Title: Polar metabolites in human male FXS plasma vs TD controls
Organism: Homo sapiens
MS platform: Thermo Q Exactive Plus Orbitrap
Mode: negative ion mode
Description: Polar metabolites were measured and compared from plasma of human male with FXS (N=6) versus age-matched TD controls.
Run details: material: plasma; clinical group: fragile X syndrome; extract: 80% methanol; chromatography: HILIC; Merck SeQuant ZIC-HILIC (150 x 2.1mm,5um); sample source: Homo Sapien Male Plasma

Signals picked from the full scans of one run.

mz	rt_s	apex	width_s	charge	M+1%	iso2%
172.950	574	1.3e5	13	-	-	-
156.951	574	1.1e5	68	-	-	-
146.024	574	8.3e4	108	-	-	-
94.970	574	7.6e4	7	-	-	-
94.976	575	2.1e5	9	-	-	-
118.050	575	9.3e4	72	-	-	-
133.008	575	6.8e4	9	-	-	-
72.992	577	1.5e5	37	-	-	-
163.024	578	2.2e5	13	-	-	-
236.988	578	1.4e5	12	-	-	-
202.035	578	1.0e5	10	-	-	-
82.945	578	8.2e4	66	-	-	-
226.073	580	1.3e5	13	-	-	-
240.089	580	1.1e5	9	-	-	-
224.094	580	1.1e5	16	-	-	-
122.071	580	8.3e4	16	-	-	-
215.032	580	8.2e4	10	-	-	-
238.109	580	6.9e4	90	-	-	-
371.869	581	1.2e5	82	-	-	-
149.054	581	1.0e5	7	-	-	-
176.001	581	7.8e4	7	-	-	-
355.089	581	6.6e4	17	-	-	-
401.070	581	1.6e5	10	1	15	-
221.012	581	1.5e5	13	-	-	-
147.067	582	6.9e5	13	-	-	-
149.046	582	5.8e5	23	-	-	-
172.062	582	5.6e5	14	-	-	-
187.062	582	5.2e5	14	-	-	-
202.073	582	5.2e5	13	-	-	-
119.024	582	4.7e5	13	-	-	-
116.024	582	3.7e5	14	-	-	-
94.003	582	3.5e5	9	-	-	-
158.046	582	3.5e5	13	-	-	-
108.038	582	3.3e5	14	-	-	-
188.057	582	2.8e5	14	-	-	-
120.019	582	2.8e5	13	-	-	-
134.071	582	2.3e5	13	-	-	-
200.094	582	2.1e5	14	-	-	-
165.077	582	2.0e5	10	-	-	-
158.035	582	1.8e5	14	-	-	-
